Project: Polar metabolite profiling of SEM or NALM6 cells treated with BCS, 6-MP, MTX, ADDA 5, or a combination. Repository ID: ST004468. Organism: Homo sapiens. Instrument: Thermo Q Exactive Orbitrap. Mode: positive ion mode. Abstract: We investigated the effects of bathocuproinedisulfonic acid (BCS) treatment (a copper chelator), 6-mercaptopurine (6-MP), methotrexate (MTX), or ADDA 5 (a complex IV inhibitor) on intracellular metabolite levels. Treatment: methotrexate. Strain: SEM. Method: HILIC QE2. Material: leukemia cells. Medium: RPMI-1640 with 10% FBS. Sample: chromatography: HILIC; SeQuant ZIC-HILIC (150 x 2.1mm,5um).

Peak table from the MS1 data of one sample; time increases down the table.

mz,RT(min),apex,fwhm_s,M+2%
330.054,2.07,1.4e6,18,-
522.355,2.07,1.3e6,15,-
228.196,2.07,1.2e6,28,-
118.065,2.07,7.8e5,13,-
364.150,2.07,7.5e5,13,-
309.227,2.07,5.7e5,10,-
266.075,2.07,5.0e5,10,-
650.438,2.07,4.5e5,16,-
254.211,2.07,4.4e5,10,-
209.154,2.07,4.2e5,25,-
378.987,2.07,4.1e5,13,-
192.138,2.07,3.4e5,15,-
501.115,2.07,3.1e5,9,-
608.392,2.07,2.9e5,12,-
139.050,2.07,2.3e5,18,-
811.666,2.07,2.0e5,15,-
332.069,2.09,3.1e5,13,-
135.080,2.09,1.8e5,19,-
135.055,2.09,1.7e5,22,-
170.093,2.12,6.2e5,13,-
150.066,2.12,3.8e5,35,-
217.108,2.12,3.5e5,25,-
154.061,2.12,2.7e5,37,-
163.133,2.12,2.7e5,12,-
214.180,2.12,2.6e5,21,-
232.119,2.12,2.5e5,13,-
223.119,2.12,2.4e5,10,-
207.088,2.12,2.3e5,9,-
196.108,2.12,1.5e5,9,-
251.185,2.14,1.1e6,10,-
380.164,2.14,3.8e5,12,-
523.359,2.14,3.0e5,15,-
242.175,2.14,2.7e5,15,-
295.211,2.14,2.2e5,9,-
473.083,2.14,2.1e5,10,-
88.022,2.14,1.6e5,6,-
336.155,2.17,1.4e6,13,-
544.340,2.17,5.7e5,16,-
378.075,2.17,5.4e5,18,-
114.037,2.17,4.2e5,13,-
357.087,2.17,3.1e5,9,-
250.063,2.17,3.0e5,9,-
162.090,2.17,2.1e5,25,-
476.306,2.17,2.0e5,10,-
139.112,2.17,1.9e5,12,-
152.034,2.17,1.7e5,7,-
216.196,2.19,3.6e5,12,-
111.067,2.21,1.8e6,10,-
237.169,2.21,4.1e5,12,-
150.086,2.21,3.4e5,15,-
259.119,2.21,3.2e5,16,-
198.185,2.24,1.6e6,10,-
180.175,2.24,1.4e6,10,-
252.098,2.24,1.2e6,9,-
208.170,2.24,6.6e5,9,-
163.148,2.24,5.2e5,10,-
514.139,2.24,4.9e5,9,-
309.126,2.24,4.5e5,10,-
181.159,2.24,4.1e5,13,-
432.280,2.24,3.6e5,9,-
225.196,2.24,3.6e5,19,-
318.054,2.24,3.6e5,10,-
266.172,2.24,2.5e5,6,-
313.129,2.24,2.4e5,10,-
183.102,2.24,1.6e5,10,-
119.082,2.26,1.5e6,16,-
86.084,2.26,6.8e5,38,-
431.101,2.26,4.6e5,21,-
343.295,2.26,4.5e5,9,-
245.103,2.26,3.5e5,18,-
222.124,2.26,3.4e5,15,-
86.073,2.26,2.7e5,13,-
122.096,2.29,1.6e6,38,-
193.061,2.29,1.5e6,9,-
154.990,2.29,5.9e5,9,-
331.140,2.29,5.6e5,10,-
388.253,2.29,5.0e5,10,-
113.107,2.29,3.9e5,10,-
172.072,2.29,3.6e5,25,-
218.104,2.29,3.2e5,7,-
113.090,2.29,2.8e5,38,-
795.571,2.29,1.8e5,12,-
285.094,2.29,1.6e5,13,-
193.144,2.31,9.1e5,6,-
344.227,2.31,8.4e5,7,-
207.124,2.31,8.2e5,12,-
193.108,2.31,8.1e5,7,-
230.175,2.31,7.6e5,12,-
175.098,2.31,7.0e5,23,-
123.067,2.31,6.3e5,47,-
250.131,2.31,4.0e5,13,-
145.097,2.31,3.6e5,13,-
177.077,2.31,3.4e5,67,-
101.107,2.31,3.3e5,10,-
236.047,2.31,3.2e5,9,-
232.119,2.31,3.1e5,15,-
247.130,2.31,2.9e5,19,-
234.135,2.31,2.8e5,19,-
166.159,2.31,2.8e5,9,-
210.099,2.31,2.7e5,32,-
192.088,2.31,2.4e5,24,-
327.201,2.31,2.3e5,6,-
172.108,2.31,2.2e5,15,-
180.088,2.31,2.2e5,16,-
160.087,2.31,1.8e5,7,-
72.044,2.31,1.5e5,12,-
231.124,2.34,1.7e6,12,-
100.063,2.34,1.7e6,22,-
181.097,2.34,3.5e5,15,-
184.170,2.34,3.3e5,9,-
192.113,2.34,2.8e5,19,-
111.075,2.34,2.1e5,18,-
307.187,2.36,1.1e6,9,-
315.145,2.36,2.3e5,13,-
358.367,2.36,2.2e5,22,-
253.118,2.36,2.2e5,6,-
261.134,2.39,1.5e6,12,-
222.032,2.39,1.4e6,6,-
300.201,2.39,1.1e6,7,-
283.175,2.39,1.1e6,9,-
248.103,2.41,1.4e6,16,-
529.048,2.41,8.4e5,6,-
230.092,2.41,8.2e5,15,-
247.119,2.41,8.1e5,12,-
153.066,2.41,8.0e5,7,-
196.108,2.41,7.6e5,7,-
168.078,2.41,7.4e5,10,-
336.082,2.41,6.6e5,7,-
256.175,2.41,6.1e5,9,-
506.086,2.41,6.0e5,9,-
277.081,2.41,5.8e5,9,-
269.076,2.41,5.5e5,7,-
427.095,2.41,4.9e5,9,-
249.087,2.41,4.8e5,10,-
82.053,2.44,1.7e6,18,-
295.092,2.44,1.5e6,6,-
176.082,2.44,1.5e6,7,-
322.103,2.44,1.5e6,7,-
148.087,2.44,1.4e6,10,-
296.124,2.44,1.3e6,9,-
398.047,2.44,1.3e6,6,-
208.108,2.44,1.2e6,7,-
266.113,2.44,1.2e6,6,-
445.052,2.44,1.2e6,6,-
269.113,2.44,1.2e6,7,-
584.108,2.44,1.1e6,7,-
309.108,2.44,1.1e6,6,-
278.113,2.44,1.0e6,7,-
350.080,2.44,9.2e5,6,-
135.055,2.44,8.6e5,18,-
198.149,2.44,8.6e5,4,-
347.084,2.44,8.5e5,7,-
333.155,2.44,8.4e5,6,-
164.082,2.44,8.2e5,16,-
206.092,2.44,8.0e5,7,-
421.135,2.44,8.0e5,9,-
131.060,2.44,7.5e5,7,-
114.091,2.44,6.7e5,34,-
260.103,2.44,6.5e5,12,-
294.108,2.44,6.4e5,7,-
313.103,2.44,6.2e5,6,-
419.155,2.44,6.2e5,6,-
227.103,2.44,6.0e5,7,-
220.108,2.44,5.7e5,10,-
435.150,2.44,5.6e5,7,-
119.060,2.44,5.6e5,13,-
179.082,2.44,5.0e5,7,-
297.108,2.44,4.8e5,12,-
216.123,2.44,4.6e5,12,-
211.108,2.44,4.4e5,4,-
179.027,2.44,4.0e5,16,-
364.059,2.44,4.0e5,12,-
277.129,2.44,3.9e5,9,-
311.087,2.44,3.9e5,13,-
233.092,2.44,3.7e5,15,-
191.082,2.44,3.7e5,7,-
307.092,2.44,3.5e5,9,-
205.108,2.44,3.5e5,15,-
289.129,2.44,3.5e5,12,-
437.166,2.44,3.3e5,6,-
184.061,2.44,3.3e5,9,-
166.074,2.44,3.0e5,9,-
276.098,2.44,2.9e5,15,-
222.087,2.44,2.6e5,7,-
219.088,2.44,2.6e5,18,-
280.129,2.44,2.3e5,6,-
150.027,2.44,2.0e5,10,-
423.150,2.46,1.1e6,6,-
237.098,2.46,9.8e5,6,-
296.087,2.46,3.5e5,13,-
129.066,2.46,3.4e5,49,-
80.049,2.46,2.8e5,16,-
107.060,2.48,1.1e6,13,-
126.094,2.48,4.6e5,72,-
149.095,2.48,4.6e5,51,-
138.079,2.53,8.9e5,12,-
337.102,2.53,2.5e5,10,-
200.093,2.56,2.3e5,16,-
109.063,2.56,2.0e5,10,-
377.095,2.58,1.6e6,7,-
241.081,2.58,1.5e6,25,-
413.125,2.58,1.3e6,7,-
168.078,2.58,1.1e6,9,-
341.141,2.58,6.8e5,6,-
236.103,2.58,5.6e5,18,-
238.119,2.58,4.3e5,43,-
412.130,2.58,4.0e5,6,-
221.092,2.58,3.7e5,19,-
84.509,2.58,3.0e5,9,-
221.056,2.61,8.3e5,9,-
267.097,2.61,6.2e5,10,-
193.078,2.61,2.3e5,9,-
213.160,2.63,1.6e5,13,-
101.107,2.66,2.7e5,9,-
238.130,2.66,2.6e5,15,-
205.120,2.66,2.1e5,22,-
152.034,2.66,1.7e5,12,-
168.123,2.68,4.5e5,18,-
89.060,2.68,3.7e5,22,-
104.071,2.68,3.3e5,46,-
235.130,2.68,2.6e5,16,-
110.060,2.68,2.1e5,13,-
203.112,2.68,2.0e5,12,-
115.050,2.73,1.7e6,24,-
76.039,2.73,1.5e6,28,-
99.092,2.73,1.1e6,6,-
96.056,2.73,6.5e5,75,-
108.056,2.73,4.7e5,62,-
168.096,2.73,3.3e5,62,-
435.151,2.73,3.0e5,19,-
352.085,2.73,2.7e5,22,-
234.135,2.73,2.5e5,15,-
141.114,2.73,2.3e5,24,-
126.079,2.73,2.1e5,10,-
208.072,2.73,1.8e5,7,-
178.069,2.75,2.1e5,10,-
170.045,2.78,1.6e6,15,-
188.055,2.78,9.1e5,13,-
203.104,2.78,1.8e5,16,-
234.098,2.78,1.7e5,21,-
264.108,2.78,1.5e5,16,-
119.082,2.80,1.7e6,25,-
212.095,2.80,1.6e6,62,-
229.071,2.80,1.1e6,12,-
283.092,2.80,8.9e5,16,-
752.557,2.80,6.5e5,24,-
421.135,2.80,6.3e5,24,-
287.123,2.80,5.8e5,18,-
99.068,2.80,5.6e5,7,-
180.077,2.80,2.8e5,72,-
138.103,2.83,1.7e6,173,-
734.567,2.83,1.7e6,16,-
351.082,2.83,1.7e6,22,-
138.066,2.83,1.6e6,89,-
128.082,2.83,1.6e6,43,-
87.055,2.83,1.6e6,24,-
784.583,2.83,1.5e6,12,-
155.093,2.83,1.5e6,21,-
268.129,2.83,1.5e6,22,-
117.066,2.83,1.5e6,6,-
115.087,2.83,1.5e6,19,-
266.113,2.83,1.4e6,24,-
181.108,2.83,1.4e6,52,-
746.605,2.83,1.4e6,18,-
102.066,2.83,1.4e6,6,-
225.087,2.83,1.3e6,24,-
796.619,2.83,1.2e6,25,-
152.082,2.83,1.2e6,47,-
169.108,2.83,1.2e6,22,-
165.077,2.83,1.2e6,79,-
768.588,2.83,1.1e6,24,-
114.066,2.83,1.1e6,60,-
130.098,2.83,1.1e6,10,-
131.082,2.83,1.1e6,6,-
116.082,2.83,1.0e6,7,-
347.080,2.83,1.0e6,15,-
170.092,2.83,1.0e6,6,-
746.568,2.83,1.0e6,24,-
84.056,2.83,9.5e5,50,-
89.071,2.83,9.4e5,6,-
794.604,2.83,9.4e5,22,-
193.108,2.83,9.0e5,7,-
189.114,2.83,9.0e5,21,-
141.077,2.83,8.8e5,12,-
158.092,2.83,8.8e5,19,-
183.088,2.83,8.5e5,66,-
142.061,2.83,8.3e5,18,-
836.613,2.83,8.1e5,19,-
144.077,2.83,8.1e5,6,-
706.537,2.83,8.0e5,9,-
718.573,2.83,7.6e5,13,-
183.124,2.83,7.4e5,18,-
171.113,2.83,7.1e5,33,-
431.036,2.83,7.1e5,12,-
814.631,2.83,7.1e5,13,-
176.093,2.83,7.0e5,53,-
182.092,2.83,7.0e5,79,-
184.074,2.83,6.9e5,16,-
227.103,2.83,6.9e5,24,-
524.097,2.83,6.8e5,19,-
75.055,2.83,6.7e5,12,-
206.104,2.83,6.7e5,22,-
168.113,2.83,6.6e5,16,-
134.071,2.83,6.4e5,35,-
129.102,2.83,6.3e5,6,-
194.104,2.83,6.3e5,57,-
123.067,2.83,6.1e5,85,-
185.103,2.83,6.0e5,7,-
129.066,2.83,6.0e5,22,-
114.103,2.83,5.8e5,9,-
84.509,2.83,5.8e5,12,-
233.092,2.83,5.7e5,19,-
199.119,2.83,5.7e5,24,-
102.074,2.83,5.6e5,53,-
100.051,2.83,5.6e5,13,-
299.087,2.83,5.3e5,27,-
144.113,2.83,5.2e5,9,-
213.098,2.83,5.2e5,6,-
209.103,2.83,5.2e5,28,-
130.061,2.83,5.1e5,7,-
152.118,2.83,5.0e5,6,-
171.088,2.83,4.9e5,10,-
774.597,2.83,4.9e5,30,-
179.082,2.83,4.9e5,22,-
586.123,2.83,4.8e5,12,-
298.097,2.83,4.8e5,18,-
388.057,2.83,4.6e5,24,-
117.102,2.83,4.5e5,24,-
332.331,2.83,4.3e5,22,-
172.072,2.83,4.1e5,13,-
772.619,2.83,4.1e5,18,-
720.587,2.83,4.1e5,19,-
156.113,2.83,4.0e5,22,-
337.103,2.83,4.0e5,22,-
218.104,2.83,4.0e5,35,-
224.114,2.83,4.0e5,22,-
211.119,2.83,4.0e5,15,-
506.086,2.83,4.0e5,25,-
130.086,2.83,4.0e5,34,-
113.107,2.83,4.0e5,13,-
199.108,2.83,3.9e5,27,-
236.114,2.83,3.9e5,27,-
207.077,2.83,3.7e5,24,-
139.062,2.83,3.6e5,31,-
210.099,2.83,3.6e5,37,-
223.119,2.83,3.6e5,21,-
813.683,2.83,3.6e5,18,-
169.072,2.83,3.6e5,59,-
100.039,2.83,3.3e5,74,-
169.145,2.83,3.2e5,15,-
459.068,2.83,3.2e5,15,-
806.567,2.83,3.2e5,12,-
295.140,2.83,3.2e5,15,-
222.098,2.83,3.1e5,68,-
357.129,2.83,3.1e5,18,-
404.156,2.83,3.0e5,41,-
171.077,2.83,2.9e5,24,-
157.108,2.83,2.9e5,27,-
181.072,2.83,2.6e5,22,-
232.119,2.83,2.6e5,91,-
128.071,2.83,2.5e5,13,-
292.092,2.83,2.5e5,13,-
285.071,2.83,2.4e5,22,-
403.124,2.83,2.4e5,10,-
299.123,2.83,2.4e5,19,-
351.065,2.83,2.4e5,16,-
460.203,2.83,2.3e5,18,-
285.094,2.83,2.3e5,12,-
209.092,2.83,2.3e5,15,-
160.108,2.83,2.2e5,18,-
239.139,2.83,2.2e5,15,-
192.124,2.85,1.5e6,19,-
222.135,2.85,4.3e5,52,-
247.130,2.85,4.0e5,35,-
233.151,2.85,3.9e5,10,-
249.145,2.85,3.4e5,16,-
210.135,2.85,3.4e5,21,-
187.098,2.85,2.9e5,35,-
99.079,2.88,1.8e6,22,-
99.068,2.88,5.7e5,6,-
278.113,2.90,8.6e5,21,-
97.063,2.90,7.5e5,22,-
98.068,2.90,3.7e5,28,-
278.074,2.90,3.3e5,16,-
281.077,2.90,2.3e5,6,-
105.045,2.90,2.2e5,19,-
367.059,2.90,2.2e5,16,-
208.155,2.90,2.1e5,16,-
249.087,2.90,1.8e5,13,-
72.044,2.90,1.7e5,21,-
109.063,2.90,1.6e5,24,-
227.066,2.93,1.5e6,24,-
257.077,2.93,9.6e5,19,-
156.085,2.93,7.8e5,21,-
187.079,2.93,3.1e5,28,-
232.108,2.95,6.8e5,24,-
136.063,2.95,5.5e5,10,-
124.040,2.95,4.0e5,28,-
355.063,2.95,3.7e5,15,-
96.044,2.95,3.2e5,15,-
